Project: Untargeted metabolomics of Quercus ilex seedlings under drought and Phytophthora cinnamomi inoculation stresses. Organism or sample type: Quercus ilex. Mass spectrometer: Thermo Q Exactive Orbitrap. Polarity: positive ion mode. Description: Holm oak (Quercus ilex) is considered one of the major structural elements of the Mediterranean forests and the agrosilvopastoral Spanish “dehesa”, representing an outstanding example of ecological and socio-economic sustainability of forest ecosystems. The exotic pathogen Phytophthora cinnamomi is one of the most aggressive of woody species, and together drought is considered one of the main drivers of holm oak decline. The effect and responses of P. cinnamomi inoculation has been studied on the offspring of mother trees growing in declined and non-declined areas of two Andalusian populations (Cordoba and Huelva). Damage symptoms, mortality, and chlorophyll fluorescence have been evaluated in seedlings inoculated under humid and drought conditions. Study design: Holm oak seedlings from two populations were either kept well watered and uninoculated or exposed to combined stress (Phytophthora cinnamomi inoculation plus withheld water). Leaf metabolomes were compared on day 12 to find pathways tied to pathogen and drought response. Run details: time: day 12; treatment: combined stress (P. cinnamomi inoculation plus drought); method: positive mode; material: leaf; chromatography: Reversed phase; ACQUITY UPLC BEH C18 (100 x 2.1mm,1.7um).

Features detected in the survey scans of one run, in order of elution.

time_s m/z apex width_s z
447 499.250 8.1e5 4 -
448 439.193 3.5e6 5 1
448 291.120 2.2e6 4 -
448 277.177 1.7e6 6 1
448 641.313 1.1e6 7 1
448 233.117 8.8e5 4 -
448 251.126 8.0e5 5 -
448 177.163 5.4e6 4 1
448 195.174 3.4e6 4 -
448 357.133 1.1e6 7 1
449 353.156 6.4e6 4 1
449 238.177 3.8e6 3 -
449 701.492 2.8e6 4 2
449 216.195 2.4e6 3 -
449 690.501 1.4e6 3 2
449 679.511 1.4e6 4 2
450 487.214 3.1e6 7 1
451 231.099 3.5e6 6 1
451 542.259 1.3e6 4 -
451 507.221 1.2e6 4 -
451 312.152 8.1e5 5 -
452 188.201 6.1e6 3 1
452 541.225 4.0e6 3 -
453 149.023 8.3e6 4 -
453 223.096 6.5e6 4 1
453 537.266 6.3e6 11 1
453 466.264 2.5e6 10 1
453 181.049 1.7e6 4 -
453 609.287 1.7e6 4 1
453 413.156 8.3e5 3 -
454 341.266 2.8e6 5 1
454 163.039 1.9e6 4 -
454 539.282 1.7e6 9 1
454 515.283 1.4e6 6 1
454 531.277 8.8e5 5 -
455 736.053 1.1e6 5 2
456 125.986 6.9e6 28 -
456 758.034 3.6e6 4 2
456 235.169 3.1e6 4 -
456 307.263 1.9e6 5 1
456 253.179 1.7e6 4 -
456 747.044 1.4e6 4 2
456 413.214 1.1e6 5 -
456 361.294 1.0e6 13 -
456 325.273 9.6e5 7 -
456 289.252 9.4e5 5 -
457 267.195 2.3e6 4 -
457 197.114 1.8e6 3 -
457 339.177 1.8e6 5 1
457 239.200 1.2e6 4 -
458 199.133 6.1e6 3 1
458 439.229 6.1e6 4 1
458 203.179 4.0e6 4 1
458 221.190 2.7e6 4 1
458 201.163 2.5e6 4 -
458 213.148 1.8e6 3 -
458 147.117 1.2e6 4 -
459 219.174 2.7e6 5 1
459 639.298 1.5e6 4 1
459 193.158 1.2e6 8 -
459 425.250 8.0e5 9 -
460 263.164 5.6e6 4 1
460 527.245 2.5e6 8 1
460 447.219 2.2e6 4 -
460 575.282 1.8e6 5 1
460 559.214 8.9e5 3 -
461 177.163 2.6e6 3 -
461 195.174 2.5e6 3 -
461 814.576 2.1e6 4 2
461 213.184 1.5e6 3 -
461 235.130 1.2e6 4 -
461 211.169 1.0e6 7 -
461 501.172 8.2e5 3 -
461 803.586 8.6e5 4 2
461 550.714 8.3e5 4 3
461 195.138 8.1e5 4 -
462 180.135 7.9e6 3 1
462 183.138 1.3e6 6 -
462 249.146 1.2e6 4 -
463 249.109 1.6e6 3 -
463 453.209 8.0e5 3 -
464 277.177 4.4e6 8 1
464 223.130 2.3e6 4 -
464 307.263 1.7e6 5 1
465 233.151 1.7e6 4 -
465 175.148 8.5e5 11 -
465 566.427 8.2e5 4 3
466 541.225 1.3e6 3 -
466 459.219 1.1e6 3 -
466 588.409 7.9e5 5 3
467 279.193 3.7e6 7 1
467 555.277 1.4e6 11 1
467 423.234 1.1e6 6 1
468 363.310 3.6e6 5 1
468 327.289 2.4e6 5 1
468 291.268 2.0e6 5 1
468 345.299 1.3e6 6 1
468 309.278 1.3e6 6 1
469 541.297 1.0e6 4 -
470 268.188 3.9e6 4 -
470 200.164 2.0e6 4 -
470 381.167 1.0e6 3 -
470 172.169 8.9e5 3 -
471 231.135 3.2e6 7 1
472 227.104 2.8e6 3 -
472 209.153 2.1e6 11 1
472 251.125 1.8e6 4 -
473 235.166 2.1e6 4 -
473 235.130 1.3e6 7 -
473 195.174 8.9e5 5 -
474 195.138 1.1e6 7 -
474 307.263 9.4e5 5 -
474 351.214 4.8e6 4 1
474 251.161 2.9e6 4 1
474 229.179 2.7e6 4 1
474 527.245 2.0e6 9 -
474 227.164 1.3e6 5 -
474 429.282 1.3e6 3 -
474 579.313 8.3e5 4 -
474 346.258 8.0e5 6 -
475 293.211 1.8e6 7 1
475 275.200 9.0e5 6 -
475 663.334 7.9e5 3 -
476 381.057 4.6e6 3 1
476 359.075 4.4e6 3 1
476 315.193 3.6e6 3 1
477 489.357 1.3e6 3 1
478 381.260 2.8e6 5 1
478 359.278 1.8e6 6 1
478 165.127 1.7e6 4 -
478 247.130 1.1e6 4 -
478 305.247 9.3e5 4 -
478 668.436 9.2e5 4 -
478 323.257 8.2e5 5 -
479 453.335 2.6e6 4 1
479 149.997 1.2e6 199 -
479 517.240 8.5e5 3 -
479 577.297 8.2e5 3 -
479 249.146 2.6e6 4 -
479 237.184 1.2e6 5 -
479 559.287 1.1e6 4 -
479 339.250 8.5e5 11 -
480 277.177 6.3e6 4 1
480 255.195 1.9e6 3 -
481 203.179 4.0e6 4 1
481 221.190 2.6e6 4 1
482 589.261 1.4e6 4 -
482 423.234 9.1e5 7 -
483 291.268 2.1e6 4 -
483 537.266 9.8e5 15 1
484 239.125 1.8e6 3 -
484 539.282 9.3e5 7 1
485 277.177 5.3e6 4 1
485 255.195 1.8e6 3 -
485 559.287 8.5e5 3 -
486 367.151 2.0e6 3 -
486 327.158 1.9e6 3 -
486 182.023 1.7e6 197 -
486 127.979 1.7e6 164 -
487 307.263 3.4e6 3 1
487 186.981 1.0e6 171 -
487 163.148 9.9e5 3 -
488 577.297 1.9e6 4 1
488 427.172 1.7e6 3 -
488 372.243 1.0e6 3 -
488 339.054 2.1e6 19 -
488 198.185 1.1e6 3 -
488 262.177 9.5e5 4 -
489 385.292 4.8e6 4 1
489 379.245 3.4e6 7 1
489 139.054 1.5e6 171 -
490 263.056 6.8e6 16 -
490 311.219 1.2e6 4 -
490 231.135 1.0e6 8 -
490 264.054 8.0e5 17 -
491 355.245 6.1e6 3 1
491 333.263 4.8e6 3 1
491 237.185 2.4e6 4 -
491 297.242 1.3e6 3 -
491 259.166 1.2e6 4 -
491 371.210 9.7e5 3 -
491 315.252 8.4e5 3 -
492 223.063 3.1e6 18 -
492 573.266 2.4e6 3 1
492 367.151 1.7e6 3 -
492 327.158 1.4e6 3 -
492 531.349 1.2e6 6 1
492 551.284 8.5e5 3 -
492 194.117 8.3e5 20 -
492 353.229 5.9e6 3 1
492 671.375 5.0e6 3 1
492 251.059 4.4e6 4 -
492 341.266 4.2e6 10 1
492 451.320 3.4e6 3 1
492 283.085 3.1e6 3 -
492 269.106 2.1e6 4 -
492 227.164 1.7e6 3 -
492 557.292 1.6e6 7 1
492 527.245 1.4e6 4 -
492 284.070 1.2e6 3 -
492 295.226 1.1e6 3 -
492 237.079 1.0e6 16 -
492 211.070 1.0e6 3 -
492 187.148 9.5e5 3 -
492 195.138 9.4e5 3 -
492 348.274 8.6e5 3 -
492 213.148 8.3e5 4 -
493 489.357 6.3e6 4 1
493 205.158 4.2e6 4 -
493 668.436 4.0e6 3 1
493 167.106 3.3e6 5 1
493 471.346 2.1e6 6 1
493 121.101 1.9e6 5 -
493 735.361 1.1e6 3 1
493 399.271 1.1e6 5 -
494 261.182 7.1e6 4 1
494 379.172 4.0e6 3 1
494 311.148 1.6e6 4 -
494 221.190 1.2e6 9 -
495 276.268 1.6e6 3 -
495 317.135 1.3e6 4 -
495 307.224 1.2e6 3 -
495 237.146 1.2e6 5 -
496 279.193 2.5e6 6 1
496 539.282 1.0e6 7 1
497 305.247 8.1e5 3 -
497 203.179 8.2e6 4 1
497 259.094 1.9e6 4 1
497 163.039 1.1e6 6 -
497 395.276 9.1e5 5 -
498 251.161 3.2e6 4 1
498 193.158 1.6e6 4 -
498 211.169 1.5e6 4 -
498 555.277 1.4e6 9 1
498 277.071 1.1e6 22 -
498 289.177 8.2e5 4 -
499 293.208 1.0e6 3 -
500 577.297 8.6e5 4 -
501 531.349 1.1e6 4 1
502 311.219 1.5e6 4 -
502 491.333 9.6e5 4 1
503 282.204 2.1e6 3 -
503 255.156 1.6e6 5 -
503 277.177 1.4e6 6 -
503 214.180 9.6e5 3 -
503 271.226 9.2e5 4 -
504 160.005 1.0e6 171 -
505 170.096 9.6e5 7 1
506 309.203 1.1e6 5 -
506 249.146 3.2e6 3 1
506 227.164 9.2e5 4 -
507 249.109 1.9e6 4 -
509 279.099 2.1e6 3 -
509 847.183 2.1e6 3 1
509 317.172 2.0e6 3 -
509 825.201 1.8e6 3 1
509 225.091 1.0e6 3 -
510 437.193 7.6e6 4 1
510 191.143 4.4e6 4 1
510 415.211 3.4e6 3 -
510 213.125 2.1e6 3 -
510 432.237 1.9e6 3 -
510 529.333 8.1e5 8 1
510 149.096 1.1e6 4 -
511 253.074 3.9e6 3 -
511 285.101 1.8e6 3 -
511 271.121 1.5e6 3 -
511 183.138 1.1e6 4 -
511 275.200 8.7e5 3 -
511 286.086 8.1e5 3 -
512 123.117 4.1e6 5 1
512 181.122 1.8e6 4 -
512 497.214 1.4e6 3 -
512 227.161 1.2e6 3 -
512 673.391 1.2e6 4 1
512 203.104 9.9e5 3 -
512 557.271 8.1e5 3 -
513 105.033 3.1e6 3 -
513 167.070 1.7e6 3 -
514 293.283 3.3e6 4 1
514 381.260 2.4e6 5 1
514 347.315 1.9e6 5 1
514 329.304 1.4e6 4 -
514 311.294 1.3e6 5 -
514 305.247 1.0e6 4 -
514 431.267 8.4e5 4 -
514 259.166 1.3e6 5 -
514 537.266 9.9e5 4 -
515 365.266 2.7e6 7 1
515 275.161 1.9e6 4 -
515 253.179 1.3e6 4 -
516 337.068 3.6e6 4 -
516 315.086 2.6e6 4 -
516 274.274 8.0e5 3 -
517 291.268 1.5e6 4 -
518 253.141 2.5e6 3 -
518 555.277 2.2e6 4 1
518 825.201 1.7e6 3 1
518 129.127 1.5e6 4 -
518 231.159 1.0e6 3 -
518 527.318 7.9e5 4 -
519 221.117 4.1e6 3 -
519 191.143 2.4e6 4 1
519 277.179 2.0e6 4 -
519 847.183 1.6e6 3 1
519 309.205 1.2e6 4 -
519 213.125 1.0e6 3 -
519 315.135 8.3e5 3 -
519 118.979 6.8e6 415 -
519 74.096 3.4e6 84 -
519 199.169 2.8e6 4 -
519 111.117 2.1e6 4 -
519 267.156 8.5e5 3 -
520 437.193 1.7e6 3 -
521 261.182 7.2e6 4 1
521 383.276 1.4e6 4 1
521 221.190 1.4e6 4 -
521 553.261 1.3e6 4 1
522 172.169 3.1e6 4 -
522 140.068 1.9e6 69 -
523 263.198 3.3e6 3 -
523 293.208 9.2e5 5 -
523 273.109 8.6e5 3 -
523 309.278 1.9e6 5 1
523 291.268 1.6e6 4 -
523 407.240 8.2e5 8 -
524 200.237 7.9e6 3 1
524 369.297 7.8e6 3 1
524 311.294 1.1e6 3 -
525 460.268 8.1e6 5 1
525 446.253 7.9e6 5 1
525 476.263 6.4e6 5 1
525 281.138 5.2e6 4 1
525 867.370 3.8e6 3 1
525 462.248 3.7e6 5 1
525 434.184 3.4e6 2 -
525 444.237 3.2e6 5 -
525 227.082 3.2e6 3 -
525 483.248 2.9e6 5 1
525 247.596 2.5e6 4 -
525 458.253 2.4e6 4 1
525 488.300 2.3e6 4 1
525 347.315 2.2e6 3 -
525 236.088 1.6e6 3 -
525 505.180 1.5e6 3 -
525 107.085 1.4e6 4 -
525 259.109 1.3e6 2 -
525 783.500 1.2e6 3 -
525 490.279 1.1e6 4 -
525 397.200 1.1e6 3 -
525 295.117 8.5e5 3 -
526 135.080 7.0e6 3 1
526 499.163 6.7e6 4 1
526 299.148 2.1e6 3 -
526 483.186 1.5e6 3 1
526 252.101 1.3e6 3 -
526 165.075 9.7e5 5 -
526 500.148 9.5e5 3 -
526 517.136 9.2e5 3 -
526 515.135 9.2e5 3 -
527 203.179 2.2e6 5 -
527 423.235 1.3e6 4 -
527 252.229 8.4e5 3 -
528 468.329 8.1e5 3 -
529 419.240 1.7e6 3 -
529 453.187 8.9e5 3 -
530 249.146 2.0e6 4 -
530 263.198 1.8e6 9 1
530 227.164 1.2e6 4 -
532 228.195 5.0e6 3 -
532 819.449 1.9e6 3 -
532 261.182 1.8e6 5 1
532 453.335 1.2e6 3 -
532 369.297 5.3e6 4 1
532 297.182 1.7e6 4 1
533 275.200 1.0e6 4 -
533 310.235 9.7e5 4 -
534 379.245 2.2e6 4 1
534 501.281 1.1e6 6 1
536 249.182 6.3e6 3 -
536 277.179 4.3e6 4 -
536 325.271 3.6e6 6 1
536 203.106 3.5e6 3 -
536 336.253 2.9e6 4 -
536 161.096 2.7e6 4 -
536 315.135 2.3e6 2 -
536 819.449 2.2e6 3 1
536 383.276 1.9e6 4 -
536 453.335 1.3e6 5 1
536 331.187 1.2e6 4 -
536 191.179 9.5e5 3 -
536 309.205 9.3e5 4 -
537 537.266 4.1e6 12 1
537 295.224 1.6e6 4 -
537 532.311 8.4e5 11 1
539 359.240 6.2e6 3 -
539 415.211 4.1e6 3 1
539 354.284 3.7e6 4 -
539 149.096 3.5e6 4 -
539 453.167 1.9e6 3 -
